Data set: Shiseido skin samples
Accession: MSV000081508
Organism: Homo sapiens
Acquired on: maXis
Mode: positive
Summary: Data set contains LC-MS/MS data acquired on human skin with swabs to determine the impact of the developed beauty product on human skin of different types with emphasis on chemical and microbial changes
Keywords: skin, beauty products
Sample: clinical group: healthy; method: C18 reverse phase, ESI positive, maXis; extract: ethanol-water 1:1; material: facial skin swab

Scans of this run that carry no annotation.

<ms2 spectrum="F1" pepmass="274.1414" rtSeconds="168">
<mz>187.9051 193.0672 196.9162 207.0244 214.9186 216.9429 223.9383 232.1361 232.9349 234.9093 234.9534 236.9964 239.9356 247.0797 252.9593 254.9557 255.0368 274.1385</mz>
<int>25 65 22 22 23 43 22 22 46 27 100 21 20 25 25 22 19 84</int>
</ms2>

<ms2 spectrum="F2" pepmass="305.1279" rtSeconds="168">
<mz>196.1400 206.1146 207.0527 211.0614 224.8973 244.0445 251.0800 260.9185 265.1343 276.9196 277.0968 279.1138 282.1207 287.0482 287.1470 295.9670 298.0616 303.1701</mz>
<int>26 19 23 20 25 26 69 22 18 42 69 19 100 19 21 27 25 18</int>
</ms2>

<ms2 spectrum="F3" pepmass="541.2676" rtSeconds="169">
<mz>173.0788 306.3324 351.8650 360.8906 372.7928 420.8350 433.9426 446.8412 492.2976 505.9054 507.4498 507.4987 507.6657 508.0088 516.4957 519.0177 539.2731 541.2642</mz>
<int>14 17 16 17 13 15 13 13 27 13 13 18 14 23 20 20 100 81</int>
</ms2>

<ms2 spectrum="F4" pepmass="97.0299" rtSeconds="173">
<mz>78.9995</mz>
<int>100</int>
</ms2>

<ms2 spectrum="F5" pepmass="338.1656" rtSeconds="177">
<mz>98.9795 237.8558 238.8682 258.9091 270.8833 277.1186 282.8847 284.8668 290.8912 292.9070 297.8741 308.9025 312.9373 314.1425 318.9118 320.1840 328.8755 330.8994</mz>
<int>62 44 65 71 46 41 44 60 44 43 70 46 49 54 100 49 67 63</int>
</ms2>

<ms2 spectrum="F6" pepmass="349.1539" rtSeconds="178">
<mz>167.1119 229.1420 230.1398 233.0685 234.0746 252.0844 261.8722 263.8857 274.9829 276.8302 282.0898 291.0102 291.1008 291.9056 326.1553 326.6588 331.8810 332.9156</mz>
<int>11 100 25 22 13 12 11 22 12 14 11 13 13 20 75 14 13 10</int>
</ms2>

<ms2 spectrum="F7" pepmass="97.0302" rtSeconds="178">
<mz>97.0083 97.1388 97.1723</mz>
<int>100 23 12</int>
</ms2>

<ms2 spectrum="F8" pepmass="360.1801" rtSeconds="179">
<mz>181.0469 182.0722 208.9550 211.9675 262.9212 263.1399 263.9221 264.8908 270.9178 300.8903 306.3426 309.9126 329.8874 331.2217 351.1903 358.1767 358.2394 360.1758</mz>
<int>3 3 3 3 5 4 3 3 4 3 4 4 3 3 3 6 4 100</int>
</ms2>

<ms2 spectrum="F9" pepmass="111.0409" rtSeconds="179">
<mz>80.2807 97.0278 97.5290 98.5165 99.5295</mz>
<int>6 27 34 33 100</int>
</ms2>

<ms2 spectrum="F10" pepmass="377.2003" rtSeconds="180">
<mz>167.0690 188.1003 196.9526 223.0309 230.9284 240.0874 272.1017 284.8636 310.0497 324.2228 327.1767 327.8782 329.8750 338.8856 350.8725 360.8766 374.6980 377.2000</mz>
<int>27 26 34 26 30 35 27 26 31 27 29 28 31 55 28 30 52 100</int>
</ms2>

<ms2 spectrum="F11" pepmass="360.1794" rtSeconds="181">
<mz>151.0980 245.9062 246.1524 246.9213 251.9532 252.1274 269.9211 271.9236 273.0622 289.8579 310.9894 327.8722 340.1786 340.8714 349.0137 358.1773 358.2601 360.1751</mz>
<int>11 15 9 11 10 13 25 13 10 10 10 12 13 12 14 15 19 100</int>
</ms2>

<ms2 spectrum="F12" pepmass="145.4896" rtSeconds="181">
<mz>84.9585 86.9629 104.0293 106.9692 115.9687 122.0150 133.9807 136.9655 142.9686 143.9820</mz>
<int>29 23 29 64 32 22 100 34 32 46</int>
</ms2>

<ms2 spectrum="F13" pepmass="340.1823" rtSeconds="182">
<mz>89.0568 133.0823 223.0518 232.0933 260.9053 261.8895 277.8744 278.9447 287.1658 314.3843 318.2234 320.8990 321.9109 334.9086 337.6933 338.1745 338.6677 340.1774</mz>
<int>5 3 3 4 3 3 3 4 3 3 4 4 3 3 3 3 3 100</int>
</ms2>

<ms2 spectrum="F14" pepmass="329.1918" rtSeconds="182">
<mz>133.0770 144.0771 181.0570 195.0182 210.1204 216.9424 221.9182 241.1482 264.0271 275.1089 276.9064 283.1762 294.9213 297.1134 305.0738 312.9243 318.1320 327.6685</mz>
<int>31 36 29 25 38 28 25 32 29 28 25 27 29 37 30 100 30 30</int>
</ms2>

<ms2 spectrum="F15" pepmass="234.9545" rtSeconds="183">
<mz>156.9475 169.9238 175.9379 191.0249 194.9129 198.9308 199.9259 201.9481 202.9531 204.9397 207.0542 212.9398 216.9505 217.0342 219.0551 225.0601 230.0211 234.9510</mz>
<int>11 10 9 7 8 26 15 13 11 13 5 9 7 12 20 8 9 100</int>
</ms2>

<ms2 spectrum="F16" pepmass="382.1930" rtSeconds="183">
<mz>89.0608 99.0428 113.0501 179.1366 219.1174 254.1449 296.1408 298.1708 338.9134 339.2213 341.8913 342.8799 353.3595 357.8690 371.7004 379.6757 380.1834 382.1879</mz>
<int>6 2 2 3 2 2 2 2 2 2 2 2 2 2 3 7 3 100</int>
</ms2>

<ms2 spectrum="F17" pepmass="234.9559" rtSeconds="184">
<mz>155.0422 177.0150 187.1430 191.0193 198.9341 207.9507 209.0799 211.9551 216.9495 217.8207 218.9914 219.0152 219.0826</mz>
<int>26 26 31 4 73 34 38 72 100 30 20 24 17</int>
</ms2>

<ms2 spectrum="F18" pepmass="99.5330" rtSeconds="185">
<mz>79.0193 80.9970 88.0244 91.0251 97.0288</mz>
<int>60 23 62 27 100</int>
</ms2>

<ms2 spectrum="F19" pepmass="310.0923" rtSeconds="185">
<mz>97.0276 98.9758 139.0372 149.0102 167.0732 182.0590 193.0809 196.0407 210.0692 227.9015 228.0644 263.1048 265.0245 276.9092 283.9105 290.0455 290.8968 292.9026</mz>
<int>100 53 54 47 59 66 47 44 42 74 59 50 47 45 58 49 55 52</int>
</ms2>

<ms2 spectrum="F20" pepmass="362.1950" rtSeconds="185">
<mz>89.0612 133.0906 134.0873 178.1131 187.0371 216.0576 235.0693 257.1180 285.0561 294.8201 310.0898 351.7030 355.8868 357.8856 359.6840 360.1784 360.6833 362.1908</mz>
<int>5 2 3 2 2 2 2 3 2 2 2 4 2 2 5 6 2 100</int>
</ms2>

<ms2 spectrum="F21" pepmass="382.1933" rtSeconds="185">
<mz>110.0703 153.0781 234.1773 254.8555 267.0979 268.9266 290.9110 301.2933 303.8383 310.0953 313.8108 315.1373 323.0755 326.0247 334.0753 367.9352 370.1773 382.1910</mz>
<int>22 23 22 22 18 19 25 21 23 29 19 21 28 19 36 25 20 100</int>
</ms2>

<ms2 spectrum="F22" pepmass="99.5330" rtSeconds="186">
<mz>79.0191 88.0227 94.0019 97.0096 97.0283</mz>
<int>66 100 8 25 19</int>
</ms2>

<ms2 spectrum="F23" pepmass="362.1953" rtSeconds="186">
<mz>149.1344 212.9171 217.8820 245.0642 260.0152 263.0804 273.8899 283.9179 290.9040 300.9002 309.9077 311.0577 318.9072 321.0876 338.9461 342.2372 360.1878 362.1917</mz>
<int>17 10 9 22 11 18 11 15 10 13 12 15 10 11 9 14 11 100</int>
</ms2>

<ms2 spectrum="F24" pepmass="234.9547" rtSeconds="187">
<mz>129.0502 149.0046 151.0316 158.9973 175.0372 198.9204 198.9480 199.9283 202.9519 207.0590 216.0490 216.9513 217.0276 219.1349 223.0990 224.9688 234.9538</mz>
<int>8 11 16 11 11 8 11 9 15 6 15 9 10 3 15 2 100</int>
</ms2>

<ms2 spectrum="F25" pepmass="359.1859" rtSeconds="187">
<mz>133.0860 190.0445 205.0884 209.0527 215.1281 253.9075 262.1377 263.9178 271.9260 271.9623 280.9215 297.8975 306.8894 319.1271 324.8568 339.8978 345.9963 359.1824</mz>
<int>16 19 22 27 22 50 15 20 29 14 19 23 18 15 24 15 17 100</int>
</ms2>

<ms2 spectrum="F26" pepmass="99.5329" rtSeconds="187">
<mz>81.5198 88.0225 90.5245 97.0305 99.5311</mz>
<int>19 25 17 36 100</int>
</ms2>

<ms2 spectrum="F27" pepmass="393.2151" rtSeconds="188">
<mz>87.0469 89.0621 107.0720 133.0878 155.0719 164.0765 166.0967 177.1158 234.1728 262.1409 269.1084 318.8637 323.3671 351.8922 382.3521 390.8931 391.1950 393.2172</mz>
<int>48 49 38 64 40 44 46 36 42 40 38 51 38 37 37 53 47 100</int>
</ms2>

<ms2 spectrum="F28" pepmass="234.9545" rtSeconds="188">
<mz>146.9956 191.0554 194.0397 198.9427 201.9528 207.0559 211.9548 212.9836 216.9358 219.0555 225.0560 226.1010 233.1020 234.9524</mz>
<int>7 11 2 11 10 6 7 9 5 9 3 13 11 100</int>
</ms2>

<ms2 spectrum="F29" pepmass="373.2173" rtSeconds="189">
<mz>89.0622 107.0683 133.0855 177.1163 188.1038 199.1278 210.1072 219.1487 221.1362 243.0443 283.1723 333.0741 344.9178 354.9080 356.2181 371.0410 371.2034 373.2221</mz>
<int>31 21 100 23 32 15 20 16 22 18 34 15 17 20 19 19 16 15</int>
</ms2>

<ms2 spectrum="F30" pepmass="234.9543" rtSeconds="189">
<mz>163.0285 170.0500 176.0629 181.0379 194.9457 196.9405 198.1362 198.9255 200.9471 203.0596 207.0580 216.9396 218.9542 219.0456 234.9513</mz>
<int>4 14 16 25 15 14 14 23 17 13 11 34 13 5 100</int>
</ms2>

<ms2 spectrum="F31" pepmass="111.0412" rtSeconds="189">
<mz>87.0033 88.0249 92.9444 97.0301 99.0149 100.0307</mz>
<int>47 80 70 86 100 66</int>
</ms2>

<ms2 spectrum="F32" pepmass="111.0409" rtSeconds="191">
<mz>74.9772 79.0170 88.0246 91.0509 97.0295 108.0182</mz>
<int>71 63 81 21 100 78</int>
</ms2>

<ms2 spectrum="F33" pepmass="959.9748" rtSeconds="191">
<mz>315.0848 385.0887 404.0039 547.2389 590.7268 626.6948 700.1942 736.6953 751.6604 791.7249 808.8307 843.5903 845.4052 856.9755 927.5921 943.9899 957.9794 959.9641</mz>
<int>2 5 5 7 6 12 6 9 9 2 7 7 6 14 9 6 9 100</int>
</ms2>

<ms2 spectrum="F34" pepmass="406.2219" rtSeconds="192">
<mz>89.0595 133.0857 223.9309 232.0932 232.9307 241.9420 256.8837 352.8666 368.8745 370.8840 382.1918 383.6919 388.8902 395.2282 403.7099 404.2166 404.7128 406.2185</mz>
<int>5 6 5 2 5 3 2 3 3 3 3 4 2 3 8 5 4 100</int>
</ms2>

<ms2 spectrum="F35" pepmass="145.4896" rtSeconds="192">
<mz>106.9656 108.9945 126.9968 133.9787 136.1006 142.9868</mz>
<int>46 35 62 33 22 100</int>
</ms2>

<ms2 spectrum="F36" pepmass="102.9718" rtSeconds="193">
<mz>84.9604 85.0303 88.0227 97.0304 102.9725</mz>
<int>100 3 32 19 41</int>
</ms2>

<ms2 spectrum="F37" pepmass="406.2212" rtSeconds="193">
<mz>115.0750 133.0847 223.9281 241.9401 283.1920 286.8244 305.8506 314.8791 319.8582 364.8638 369.8788 397.7622 398.8846 399.0273 401.0806 403.7095 404.2061 406.2174</mz>
<int>6 9 20 11 7 8 7 10 6 8 6 9 8 8 6 22 11 100</int>
</ms2>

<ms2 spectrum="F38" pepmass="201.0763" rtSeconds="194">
<mz>97.9675 102.9488 146.9664 155.9183 161.9992 173.9283 174.9853 177.9795 183.1479 184.1496 184.9711 186.0524 192.9488 194.9962 195.9721 199.1447 201.0743</mz>
<int>4 4 5 6 5 6 2 5 24 5 16 1 1 12 2 7 100</int>
</ms2>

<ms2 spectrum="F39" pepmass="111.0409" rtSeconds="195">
<mz>87.0017 88.0252 97.0100 97.0284 99.9236</mz>
<int>49 100 44 46 20</int>
</ms2>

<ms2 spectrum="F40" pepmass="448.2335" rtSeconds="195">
<mz>129.0517 221.1516 237.8898 245.9123 253.9235 273.9192 332.8517 368.8731 376.8056 384.8155 396.1984 396.8445 419.1741 424.2281 429.0643 438.8162 445.7122 448.2292</mz>
<int>27 30 25 26 28 30 26 28 27 29 27 24 33 28 25 30 34 100</int>
</ms2>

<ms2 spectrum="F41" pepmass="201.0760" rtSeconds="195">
<mz>113.9714 157.1622 158.9749 176.1121 176.9776 181.9874 183.1503 183.9809 184.9754 192.0006 194.9943 201.0724</mz>
<int>5 8 9 8 6 5 14 5 9 8 16 100</int>
</ms2>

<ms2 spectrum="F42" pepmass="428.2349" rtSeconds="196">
<mz>89.0588 119.0712 133.0859 174.0738 177.1136 210.1166 221.1386 290.9008 292.8994 316.9213 360.8578 368.3670 377.2523 403.7248 417.2437 425.2171 426.2054 428.2314</mz>
<int>6 6 5 4 6 5 5 4 7 5 5 5 4 5 6 5 5 100</int>
</ms2>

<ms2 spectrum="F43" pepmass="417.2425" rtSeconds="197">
<mz>89.0658 133.0886 166.0903 177.1169 191.0292 205.1322 210.1203 231.0511 233.0805 234.0710 300.9064 315.8547 327.2007 338.8882 386.8741 398.7031 407.8405 417.2466</mz>
<int>71 100 46 39 43 62 48 47 86 41 48 66 54 47 45 40 44 50</int>
</ms2>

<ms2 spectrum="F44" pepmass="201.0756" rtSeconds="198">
<mz>160.9812 172.9659 176.1089 176.9824 182.9806 184.1479 188.9754 189.9684 198.1194 201.0727</mz>
<int>4 3 3 7 2 4 3 2 3 100</int>
</ms2>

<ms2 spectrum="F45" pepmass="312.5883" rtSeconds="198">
<mz>116.9850 176.9592 181.0501 186.9375 201.0098 215.0210 233.9288 234.0744 253.0276 258.9031 265.1484 273.0549 276.9074 286.9010 287.0728 294.9223 301.0730 301.9055</mz>
<int>20 25 100 19 27 22 22 22 21 60 24 20 47 27 19 62 38 27</int>
</ms2>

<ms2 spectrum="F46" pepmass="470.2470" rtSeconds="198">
<mz>183.0785 205.9164 207.0757 258.2216 288.0914 337.0488 357.7957 362.4283 369.7863 370.3463 397.8099 399.8682 431.8395 432.7394 435.3555 450.8499 468.2298 470.2405</mz>
<int>18 17 19 16 16 15 17 17 16 16 16 16 16 22 21 22 18 100</int>
</ms2>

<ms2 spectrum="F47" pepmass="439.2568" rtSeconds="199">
<mz>89.0591 133.0855 177.1122 188.1009 210.1158 221.1357 254.1455 271.9403 284.8682 286.8223 349.1974 358.8887 359.8739 406.2576 414.8857 414.9117 422.5199 435.2073</mz>
<int>39 31 100 19 18 50 31 22 22 18 35 18 28 18 22 32 19 19</int>
</ms2>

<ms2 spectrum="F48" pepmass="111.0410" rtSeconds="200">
<mz>80.0194 87.0077 88.0235 96.0108 97.0309 99.0145 100.0371</mz>
<int>54 58 100 37 100 85 39</int>
</ms2>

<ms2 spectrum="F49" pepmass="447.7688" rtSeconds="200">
<mz>89.0595 161.0475 218.1002 271.9104 286.3241 337.1020 341.8760 342.8501 363.7916 389.8596 393.3295 429.8699 433.2260 439.1635 439.7556 443.8437 445.3225 446.1858</mz>
<int>100 33 40 41 31 29 33 37 29 31 42 38 31 30 31 32 31 31</int>
</ms2>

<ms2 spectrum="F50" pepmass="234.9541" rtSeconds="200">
<mz>165.0116 182.9392 191.0378 193.9435 198.9322 199.0460 199.0688 199.9332 200.9453 207.0565 216.9486 219.0540 225.0596 234.9519</mz>
<int>15 11 12 16 76 4 20 10 12 27 19 14 13 100</int>
</ms2>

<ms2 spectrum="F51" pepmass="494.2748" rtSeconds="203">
<mz>133.0858 144.0747 196.9149 210.1170 251.0818 262.1392 276.1566 310.9313 317.8304 405.6816 428.8460 484.2892 491.2618 491.7609 492.2682 492.7410 492.7679 494.2708</mz>
<int>10 2 2 2 2 2 1 1 2 1 1 2 7 7 2 1 2 100</int>
</ms2>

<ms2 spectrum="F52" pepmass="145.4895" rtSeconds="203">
<mz>122.0177 123.0198 124.9735 126.9952 133.9772 138.9514 142.9864 143.9806</mz>
<int>100 46 28 42 40 33 82 54</int>
</ms2>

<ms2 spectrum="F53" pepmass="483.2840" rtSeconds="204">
<mz>89.0601 117.0933 131.0680 133.0857 166.0896 177.1116 221.1351 254.1407 283.1709 316.8555 332.8656 368.8857 374.8256 410.8446 428.8569 446.8598 464.8835 465.8688</mz>
<int>56 18 17 100 23 77 20 23 34 16 19 17 19 19 42 21 27 21</int>
</ms2>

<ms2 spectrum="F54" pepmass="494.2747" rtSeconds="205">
<mz>177.1111 210.1133 233.0708 233.9301 376.8839 435.2123 476.1807 479.2456 479.4804 479.5209 479.9113 483.2775 483.7810 488.8053 491.2609 491.7700 492.2632 494.2686</mz>
<int>5 2 3 2 3 3 3 4 2 2 2 3 2 2 6 3 3 100</int>
</ms2>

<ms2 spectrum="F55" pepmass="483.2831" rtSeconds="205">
<mz>133.0850 173.0807 232.1234 233.0682 280.9341 283.1729 332.8599 356.8146 368.8903 374.8157 375.8181 382.0667 428.8506 435.1896 446.8658 447.8748 453.8292 465.8652</mz>
<int>98 100 38 47 58 48 65 43 64 84 37 34 84 37 75 36 38 94</int>
</ms2>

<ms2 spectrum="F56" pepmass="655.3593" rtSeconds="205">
<mz>133.0873 303.1495 384.3351 386.8785 393.2086 403.1540 419.1095 425.9282 437.2393 451.4838 531.7833 545.2880 644.8666 652.3436 652.8472 653.3344 653.8497 655.3509</mz>
<int>4 4 4 5 4 4 5 4 5 5 4 4 4 17 40 20 4 100</int>
</ms2>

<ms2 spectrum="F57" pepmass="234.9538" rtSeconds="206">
<mz>171.0354 191.9392 198.9254 199.1302 202.1105 207.0543 209.0752 211.9506 216.9446 217.0920 219.0512 229.9894 234.9507</mz>
<int>11 10 8 10 13 10 7 8 6 15 11 6 100</int>
</ms2>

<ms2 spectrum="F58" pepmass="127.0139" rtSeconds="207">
<mz>99.0029 99.0244 105.0361</mz>
<int>87 60 100</int>
</ms2>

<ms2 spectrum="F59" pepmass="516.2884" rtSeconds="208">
<mz>133.0859 146.0916 155.1109 177.1085 224.1613 234.1545 298.1689 348.0612 366.8658 453.8034 478.8281 478.9026 486.5653 492.7191 513.2673 513.7739 514.2697 516.2826</mz>
<int>12 7 7 12 7 9 7 7 8 7 7 8 9 9 11 17 9 100</int>
</ms2>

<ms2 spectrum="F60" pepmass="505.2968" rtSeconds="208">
<mz>149.1303 177.0955 213.1095 266.9980 332.8468 335.3191 342.8990 350.8907 354.9849 403.2688 460.8351 465.5630 470.8251 478.1541 489.8480 491.9083 503.2740 503.5944</mz>
<int>40 73 39 40 43 40 55 43 47 40 37 42 38 43 45 57 67 100</int>
</ms2>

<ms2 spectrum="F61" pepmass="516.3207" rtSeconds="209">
<mz>89.0601 133.0877 155.0991 177.1163 217.8900 221.1514 261.9120 267.8998 284.8970 297.9505 301.9083 309.1897 447.8724 486.9050 490.6972 498.5121 499.8983 507.4922</mz>
<int>27 100 19 15 16 18 15 17 22 18 25 18 16 16 15 24 19 27</int>
</ms2>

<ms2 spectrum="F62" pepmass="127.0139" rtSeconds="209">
<mz>97.4946 99.0016</mz>
<int>100 89</int>
</ms2>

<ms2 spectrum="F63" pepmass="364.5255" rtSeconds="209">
<mz>174.0708 201.0445 209.0430 226.8582 241.1132 249.1190 255.0914 259.0852 269.1088 285.2374 301.8314 306.1654 317.0105 321.1189 321.1425 336.9179 355.9008 362.2419</mz>
<int>43 40 41 67 63 39 48 52 57 64 47 100 43 41 47 44 44 41</int>
</ms2>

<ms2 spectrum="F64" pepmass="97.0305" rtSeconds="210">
<mz>78.9949</mz>
<int>100</int>
</ms2>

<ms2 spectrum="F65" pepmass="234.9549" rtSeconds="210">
<mz>95.0855 173.0461 176.0761 181.0880 193.9429 198.9325 199.9265 212.0250 216.9417 218.1027 226.0405</mz>
<int>55 32 80 57 43 57 68 68 100 90 77</int>
</ms2>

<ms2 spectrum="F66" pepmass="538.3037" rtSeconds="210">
<mz>89.0595 89.0808 124.0839 133.0865 176.1033 177.1113 199.1237 221.1439 243.1507 275.9182 283.1698 327.2061 397.7990 415.1868 452.1713 523.2632 535.2941 536.3079</mz>
<int>32 11 11 100 11 69 13 23 14 12 14 26 12 11 11 18 12 16</int>
</ms2>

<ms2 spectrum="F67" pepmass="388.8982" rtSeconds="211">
<mz>117.9976 176.0573 256.8833 301.8728 316.8464 329.8824 334.8616 338.9085 348.8763 352.8720 362.1999 368.8676 370.8839 372.8691 373.8750 376.0274 387.2304 388.8926</mz>
<int>38 40 40 34 68 35 90 55 36 63 47 49 97 54 54 42 78 100</int>
</ms2>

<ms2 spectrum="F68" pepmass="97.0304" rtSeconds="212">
<mz>88.0246</mz>
<int>100</int>
</ms2>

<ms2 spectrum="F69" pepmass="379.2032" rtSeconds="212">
<mz>89.0561 133.0890 175.0719 204.1157 205.0898 245.8842 254.8690 261.1187 275.1572 288.2259 299.9005 308.9083 341.8583 354.9174 359.8849 366.8661 377.3023 379.2021</mz>
<int>33 62 32 38 38 30 36 31 38 36 32 32 37 39 38 33 34 100</int>
</ms2>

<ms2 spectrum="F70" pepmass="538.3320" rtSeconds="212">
<mz>133.0862 177.1152 351.8745 401.6917 408.9193 429.4760 488.4902 491.8098 494.7964 496.8911 503.8254 505.3114 506.5402 507.5041 513.2260 517.9387 522.5814 523.2604</mz>
<int>100 28 28 30 30 39 33 29 33 33 32 37 41 46 38 29 33 32</int>
</ms2>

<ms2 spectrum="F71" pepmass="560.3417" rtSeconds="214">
<mz>89.0599 115.0802 124.0826 133.0861 159.1072 177.1118 195.1213 219.1334 353.2283 368.8764 402.8455 433.7961 500.7981 529.2554 529.5967 531.2560 538.3400 548.3397</mz>
<int>35 28 15 100 16 50 18 15 17 16 15 20 14 30 29 24 15 20</int>
</ms2>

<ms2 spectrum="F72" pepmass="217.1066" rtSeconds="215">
<mz>84.0414 157.0856 157.1251 173.9355 188.9772 217.1068</mz>
<int>5 8 5 5 2 100</int>
</ms2>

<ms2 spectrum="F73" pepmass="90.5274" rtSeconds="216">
<mz>79.0216 80.1936 88.0236 90.5261</mz>
<int>21 6 100 5</int>
</ms2>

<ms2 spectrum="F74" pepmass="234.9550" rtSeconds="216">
<mz>125.9370 128.9916 163.0729 167.0210 174.9738 185.9007 198.9294 205.1053 207.9889 216.9420 217.9355 219.0610 231.8663 234.9534</mz>
<int>3 21 26 21 23 21 15 22 26 45 12 20 5 100</int>
</ms2>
